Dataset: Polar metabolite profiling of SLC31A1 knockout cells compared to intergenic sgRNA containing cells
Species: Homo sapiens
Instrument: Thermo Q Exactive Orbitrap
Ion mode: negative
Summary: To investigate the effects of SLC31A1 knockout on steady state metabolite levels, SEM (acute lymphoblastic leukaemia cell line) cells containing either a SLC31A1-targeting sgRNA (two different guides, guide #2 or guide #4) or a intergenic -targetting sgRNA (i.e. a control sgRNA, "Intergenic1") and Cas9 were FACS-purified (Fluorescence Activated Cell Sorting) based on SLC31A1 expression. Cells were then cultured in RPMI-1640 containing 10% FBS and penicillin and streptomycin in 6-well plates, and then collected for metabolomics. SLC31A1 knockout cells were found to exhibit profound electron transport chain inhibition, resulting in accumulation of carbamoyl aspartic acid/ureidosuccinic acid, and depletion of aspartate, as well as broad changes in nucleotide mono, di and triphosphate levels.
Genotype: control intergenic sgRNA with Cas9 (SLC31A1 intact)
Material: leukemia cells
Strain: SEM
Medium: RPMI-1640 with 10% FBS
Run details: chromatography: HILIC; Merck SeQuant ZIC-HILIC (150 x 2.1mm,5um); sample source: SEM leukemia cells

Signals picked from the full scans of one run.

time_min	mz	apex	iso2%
5.74	410.959	5.5e5	-
5.74	147.020	3.8e5	-
5.76	322.989	8.5e5	-
5.76	277.943	6.1e5	-
5.78	153.992	1.4e6	-
5.78	277.989	1.2e6	-
5.78	345.001	6.9e5	-
5.78	395.022	6.0e5	-
5.78	234.969	5.5e5	-
5.78	84.332	4.7e5	-
5.78	136.994	4.0e5	-
5.80	258.095	8.0e5	-
5.80	108.003	6.1e5	-
5.80	365.000	4.8e5	-
5.80	184.022	4.1e5	-
5.80	149.997	4.0e5	-
5.82	106.996	1.4e6	-
5.82	244.007	4.9e5	-
5.82	169.988	4.4e5	-
5.82	169.996	4.0e5	-
5.84	154.963	1.3e6	-
5.84	87.996	1.1e6	-
5.84	90.028	6.5e5	-
5.84	126.968	4.1e5	-
5.86	226.009	6.4e5	-
5.86	458.902	4.9e5	-
5.86	472.943	4.7e5	-
5.86	200.013	3.4e5	-
5.86	95.980	3.3e5	-
5.88	395.045	8.5e5	-
5.88	182.995	4.3e5	-
5.88	82.996	3.5e5	-
5.90	198.986	5.2e5	-
5.90	234.985	3.3e5	-
5.90	125.002	3.0e5	-
5.92	230.994	2.6e5	-
5.92	78.905	2.1e5	-
5.94	153.993	9.5e5	-
5.94	165.019	2.7e5	-
5.96	790.866	5.4e5	-
5.96	260.969	4.5e5	-
5.96	228.996	3.8e5	-
5.98	99.242	2.4e5	-
5.99	87.996	1.0e6	-
5.99	395.188	6.0e5	-
5.99	290.990	4.6e5	-
6.01	426.955	1.4e6	-
6.01	366.971	4.9e5	-
6.01	138.989	3.8e5	-
6.03	155.976	3.3e5	-
6.05	123.986	3.1e5	-
6.05	95.014	2.9e5	-
6.07	288.917	6.4e5	-
6.07	108.003	5.1e5	-
6.07	169.008	3.8e5	-
6.09	395.022	4.9e5	-
6.11	106.996	9.1e5	-
6.11	306.971	7.8e5	-
6.11	276.995	3.0e5	-
6.11	122.025	2.0e5	-
6.13	394.915	6.8e5	-
6.13	88.107	3.4e5	-
6.13	197.912	1.7e5	-
6.15	169.098	2.2e5	-
6.15	88.218	1.5e5	-
6.17	108.003	4.7e5	-
6.19	322.980	3.4e5	-
6.19	135.971	3.4e5	-
6.19	198.986	3.2e5	-
6.19	307.009	2.9e5	-
6.19	180.988	2.1e5	-
6.21	248.973	3.1e5	-
6.23	286.919	1.1e6	-
6.23	106.996	9.9e5	-
6.23	169.988	2.8e5	-
6.24	108.003	3.7e5	-
6.26	237.124	6.1e5	-
6.26	828.897	3.3e5	-
6.26	139.005	2.1e5	-
6.30	395.941	5.9e5	-
6.30	815.924	2.7e5	-
6.30	214.119	2.6e5	-
6.30	198.041	2.6e5	-
6.30	222.982	1.9e5	-
6.30	183.987	1.9e5	-
6.30	145.014	1.8e5	-
6.32	203.082	4.3e5	-
6.32	395.030	2.9e5	-
6.32	399.959	2.5e5	-
6.32	289.982	1.6e5	-
6.32	98.025	1.4e5	-
6.34	139.994	2.3e5	-
6.36	472.942	3.7e5	-
6.36	80.965	2.2e5	-
6.38	154.058	6.7e5	-
6.38	814.922	6.3e5	-
6.38	88.107	3.3e5	-
6.38	147.020	2.2e5	-
6.38	775.952	1.7e5	-
6.40	394.742	3.6e5	-
6.40	835.911	2.4e5	-
6.40	122.025	2.2e5	-
6.40	199.170	2.0e5	-
6.40	244.973	1.8e5	-
6.40	76.748	1.4e5	-
6.42	148.044	2.9e5	-
6.42	239.140	1.4e5	-
6.42	139.998	1.3e5	-
6.44	167.988	2.7e5	-
6.44	380.966	2.1e5	-
6.46	106.996	9.4e5	-
6.46	774.948	3.1e5	-
6.46	395.762	1.4e5	-
6.48	168.984	9.1e5	-
6.49	197.996	4.0e5	-
6.49	836.908	2.3e5	-
6.49	95.980	1.0e5	-
6.53	151.040	1.4e5	-
6.55	197.990	5.4e5	-
6.55	197.995	4.0e5	-
6.55	394.884	2.2e5	-
6.55	166.014	1.9e5	-
6.55	122.007	1.1e5	-
6.57	154.996	3.3e5	-
6.57	156.996	2.0e5	-
6.57	394.878	1.7e5	-
6.57	850.880	1.6e5	-
6.59	157.062	1.8e5	-
6.59	198.954	1.3e5	-
6.61	606.053	1.8e5	-
6.63	834.904	4.5e5	-
6.63	343.967	1.8e5	-
6.63	88.107	1.7e5	-
6.65	139.051	2.7e5	-
6.65	101.061	2.4e5	-
6.65	257.987	1.9e5	-
6.65	180.988	1.2e5	-
6.65	201.025	1.1e5	-
6.65	154.014	1.1e5	-
6.67	129.019	6.7e5	-
6.67	143.108	4.4e5	-
6.67	427.958	1.7e5	-
6.67	292.964	1.4e5	-
6.67	461.902	9.8e4	-
6.69	197.996	3.6e5	-
6.69	372.958	3.2e5	-
6.69	171.139	3.0e5	-
6.69	294.179	1.4e5	-
6.69	175.010	1.0e5	-
6.71	416.947	9.4e5	-
6.71	173.012	2.7e5	-
6.71	233.155	1.2e5	-
6.73	106.996	7.0e5	-
6.73	115.040	3.0e5	-
6.73	432.921	1.6e5	-
6.73	159.015	1.3e5	-
6.75	129.019	8.8e5	-
6.75	568.982	6.3e5	-
6.76	344.976	1.3e5	-
6.78	537.009	2.9e5	-
6.78	88.107	1.0e5	-
6.80	163.025	1.4e6	-
6.80	153.990	4.1e5	-
6.80	154.996	4.1e5	-
6.80	108.003	4.1e5	-
6.80	134.049	2.9e5	-
6.80	161.046	2.6e5	-
6.80	768.951	1.9e5	-
6.80	434.129	1.8e5	-
6.82	782.950	1.2e6	19
6.82	122.007	7.4e5	-
6.82	273.061	3.5e5	-
6.82	291.008	3.4e5	-
6.82	270.101	2.8e5	-
6.82	229.958	2.3e5	-
6.82	197.911	2.1e5	-
6.82	136.023	2.1e5	-
6.82	129.092	2.0e5	-
6.82	153.946	1.7e5	-
6.82	98.025	1.5e5	-
6.82	108.000	1.5e5	-
6.82	569.985	1.5e5	-
6.82	428.951	1.2e5	-
6.82	157.087	9.1e4	-
6.84	201.040	1.1e6	-
6.84	377.072	1.0e6	-
6.84	101.024	9.8e5	-
6.84	317.052	9.1e5	-
6.84	595.976	7.0e5	-
6.84	91.249	6.3e5	-
6.84	157.123	5.8e5	-
6.84	539.006	5.6e5	-
6.84	774.964	5.4e5	-
6.84	287.041	5.0e5	-
6.84	319.048	5.0e5	-
6.84	117.019	4.8e5	-
6.84	368.981	4.8e5	-
6.84	153.992	4.7e5	-
6.84	197.977	4.0e5	-
6.84	301.057	3.4e5	-
6.84	214.036	2.6e5	-
6.84	215.056	2.5e5	-
6.84	152.035	2.5e5	-
6.84	468.964	2.5e5	-
6.84	378.988	2.3e5	-
6.84	595.034	2.1e5	-
6.84	127.040	1.9e5	-
6.84	223.025	1.8e5	-
6.84	155.035	1.8e5	-
6.84	277.010	1.7e5	-
6.84	145.014	1.5e5	-
6.84	171.103	1.5e5	-
6.84	211.025	1.4e5	-
6.84	311.041	1.2e5	-
6.84	84.554	1.2e5	-
6.84	187.072	1.0e5	-
6.86	150.002	1.4e6	-
6.86	167.005	1.1e6	-
6.86	197.031	1.0e6	-
6.86	292.011	9.5e5	-
6.86	114.020	8.8e5	-
6.86	259.046	5.8e5	-
6.86	386.972	5.1e5	-
6.86	123.015	5.0e5	-
6.86	303.053	3.9e5	-
6.86	133.014	3.9e5	-
6.86	226.036	3.6e5	-
6.86	235.046	3.5e5	-
6.86	83.014	3.5e5	-
6.86	305.051	3.3e5	-
6.86	275.058	3.3e5	-
6.86	85.029	3.1e5	-
6.86	804.931	3.1e5	-
6.86	315.072	3.0e5	-
6.86	291.036	2.9e5	-
6.86	291.053	2.6e5	-
6.86	442.968	2.6e5	-
6.86	243.051	2.4e5	-
6.86	313.057	2.4e5	-
6.86	221.067	2.3e5	-
6.86	347.062	2.2e5	-
6.86	175.025	2.2e5	-
6.86	207.051	2.0e5	-
6.86	299.041	2.0e5	-
6.86	240.012	1.8e5	-
6.86	151.051	1.6e5	-
6.86	546.941	1.6e5	-
6.86	125.024	1.3e5	-
6.86	389.012	1.2e5	-
6.86	237.062	1.2e5	-
6.88	289.056	7.8e5	-
6.88	331.067	4.0e5	-
6.88	247.046	4.0e5	-
6.88	171.030	3.5e5	-
6.88	127.004	3.1e5	-
6.88	73.029	3.1e5	-
6.88	116.035	2.7e5	-
6.88	177.040	2.5e5	-
6.88	137.036	2.5e5	-
6.88	153.019	2.4e5	-
6.88	641.946	1.6e5	-
6.88	183.030	1.5e5	-
6.88	233.067	1.2e5	-
6.88	169.988	1.2e5	-
6.88	271.046	1.2e5	-
6.88	111.045	1.1e5	-
6.90	329.052	1.0e6	-
6.90	199.025	7.9e5	-
6.90	169.051	5.8e5	-
6.90	213.040	4.2e5	-
6.90	198.041	3.6e5	-
6.90	247.063	3.3e5	-
6.90	193.035	2.8e5	-
6.90	115.076	2.5e5	-
6.90	74.025	1.4e5	-
6.90	131.035	1.3e5	-
6.90	126.020	1.3e5	-
6.90	219.051	1.3e5	-
6.92	197.996	3.8e5	-
6.92	627.948	3.0e5	-
6.92	215.020	2.5e5	-
6.92	256.236	1.3e5	-
6.92	120.038	1.3e5	-
6.92	236.105	1.0e5	-
6.92	200.017	9.8e4	-
6.92	139.040	9.4e4	-
6.92	625.925	9.2e4	-
6.92	295.885	9.0e4	-
6.94	124.988	5.7e5	-
6.94	121.029	4.9e5	-
6.94	155.046	3.7e5	-
6.94	395.007	2.8e5	-
6.94	520.962	2.3e5	-
6.94	307.004	1.7e5	-
6.94	228.051	1.6e5	-
6.94	221.155	1.1e5	-
6.94	180.988	1.0e5	-
6.94	212.974	9.4e4	-
6.94	88.107	9.0e4	-
6.96	297.025	1.3e6	-
6.96	172.025	1.2e6	-
6.96	187.025	4.5e5	-
6.96	381.970	4.1e5	-
6.96	693.001	3.8e5	-
6.96	162.041	3.4e5	-
6.96	586.993	2.6e5	-
6.96	87.997	1.9e5	-
6.96	576.917	1.4e5	-
6.96	343.967	1.2e5	-
6.98	416.947	7.1e5	-
6.98	197.978	4.3e5	-
6.98	154.014	2.2e5	-
6.98	395.995	1.8e5	-
6.98	124.991	1.8e5	-
6.98	196.979	1.7e5	-
6.98	432.920	1.4e5	-
6.98	774.947	1.3e5	-
6.98	107.991	1.2e5	-
6.98	795.941	1.1e5	-
6.98	307.000	1.0e5	-
6.98	96.009	8.9e4	-
7.00	277.056	5.0e5	-
7.00	394.749	2.6e5	-
7.00	228.013	1.2e5	-
7.00	606.052	1.1e5	-
7.02	217.035	5.0e5	-
7.02	394.930	4.3e5	-
7.02	174.041	3.8e5	-
7.02	595.955	2.7e5	-
7.02	129.056	1.8e5	-
7.02	527.006	1.7e5	-
7.02	156.030	1.5e5	-
7.02	243.023	1.3e5	-
7.02	375.998	1.1e5	-
7.02	110.025	1.1e5	-
7.02	149.997	1.1e5	-
7.02	289.037	9.9e4	-
7.02	95.014	9.6e4	-
7.03	71.014	1.1e6	-
7.03	628.037	9.5e4	-
7.05	205.035	7.1e5	-
7.05	360.971	3.6e5	-
7.05	522.876	3.1e5	-
7.05	363.037	1.8e5	-
7.05	262.065	1.6e5	-
7.05	124.994	1.5e5	-
7.05	185.112	1.4e5	-
7.05	252.486	1.1e5	-
7.05	227.005	1.0e5	-
7.05	185.046	9.3e4	-
7.05	353.037	9.2e4	-
7.05	268.046	9.0e4	-
7.07	387.821	1.1e6	51
7.07	122.085	7.2e5	-
7.07	342.960	4.6e5	-
7.07	660.957	2.8e5	-
7.07	151.981	2.8e5	-
7.07	115.004	2.7e5	-
7.07	391.993	2.6e5	-
7.07	333.028	1.4e5	-
7.07	525.009	1.1e5	-
7.09	245.011	8.3e5	-
7.09	330.015	7.9e5	-
7.09	158.014	4.9e5	-
7.09	442.959	3.5e5	-
7.09	157.025	3.4e5	-
7.09	288.921	2.9e5	-
7.09	431.063	2.6e5	-
7.09	113.036	2.5e5	-
7.09	244.015	2.5e5	-
7.09	426.999	1.9e5	-
7.09	296.476	1.8e5	-
7.09	359.985	1.7e5	-
7.09	316.739	1.5e5	-
7.09	274.481	1.5e5	-
7.09	304.036	1.3e5	-
7.09	420.937	1.2e5	-
7.09	171.066	1.1e5	-
7.09	516.925	1.0e5	-
7.09	230.990	9.3e4	-
7.11	305.032	4.3e5	-
7.11	394.762	3.2e5	-
7.11	359.043	2.9e5	-
7.11	215.838	2.8e5	-
7.11	96.977	2.6e5	-
7.11	217.836	1.3e5	-
7.11	100.985	1.1e5	-
7.13	275.041	7.6e5	-
7.13	395.000	4.2e5	-
7.13	321.019	3.3e5	-
7.13	438.948	1.5e5	-
7.13	167.035	1.4e5	-
7.13	94.030	1.1e5	-
7.13	358.047	1.0e5	-
7.15	116.072	1.1e6	-
7.15	189.040	1.1e6	-
7.15	151.040	4.3e5	-
7.15	403.052	4.2e5	-
7.15	182.995	1.1e5	-
7.17	241.035	1.4e6	-
